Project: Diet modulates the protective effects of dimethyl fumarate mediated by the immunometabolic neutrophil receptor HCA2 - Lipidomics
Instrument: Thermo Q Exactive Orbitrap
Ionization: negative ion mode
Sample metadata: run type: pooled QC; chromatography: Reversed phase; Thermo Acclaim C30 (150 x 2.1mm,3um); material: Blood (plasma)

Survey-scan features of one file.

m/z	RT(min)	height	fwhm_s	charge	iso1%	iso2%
1593.0909	9.36	3.6e5	13	-	-	-
845.5682	9.36	2.8e5	54	-	-	-
848.5432	9.36	2.7e5	44	-	-	-
1590.0641	9.36	2.7e5	17	1	131	-
1764.0839	9.36	2.3e5	13	-	-	-
2573.6573	9.36	1.6e5	13	1	127	-
2642.6514	9.36	1.6e5	33	-	-	-
860.5813	9.36	1.4e5	13	-	-	-
1006.5240	9.42	6.2e5	17	-	-	-
1476.8588	9.42	5.9e5	13	1	79	-
361.1633	9.42	5.1e5	24	1	17	-
1717.1570	9.47	4.0e5	18	-	-	-
1001.5683	9.47	3.7e5	18	-	-	-
1746.1134	9.47	2.5e5	13	1	75	-
1598.1389	9.47	1.4e5	27	-	-	-
988.5524	9.53	6.0e5	31	1	54	-
787.5768	9.53	3.9e5	14	-	-	-
2458.7347	9.53	3.9e5	14	-	-	-
1741.1543	9.53	3.2e5	14	1	87	-
2365.7492	9.53	2.0e5	14	-	-	-
1712.1042	9.53	2.0e5	27	-	-	-
2487.6984	9.53	1.6e5	24	1	111	-
1704.1418	9.58	5.5e5	24	1	108	-
2513.7021	9.58	4.2e5	14	1	105	73
2500.7044	9.58	3.2e5	14	1	177	-
2450.6965	9.58	2.6e5	24	1	80	-
842.5468	9.58	2.6e5	18	-	-	-
2554.6646	9.58	1.8e5	20	-	-	-
2419.7111	9.58	1.8e5	31	1	122	-
2586.6520	9.58	1.6e5	37	-	-	-
2461.6902	9.58	1.6e5	20	1	96	-
2644.6502	9.58	1.3e5	24	-	-	-
2476.6952	9.64	5.7e5	18	1	209	-
2452.6901	9.64	5.4e5	14	1	126	71
730.5410	9.64	5.2e5	17	-	-	-
343.9949	9.64	4.9e5	51	-	-	-
2601.6545	9.64	4.4e5	14	1	130	-
911.5661	9.64	4.2e5	17	1	66	-
2545.6810	9.64	4.2e5	18	1	142	-
1862.0730	9.64	4.2e5	14	1	116	77
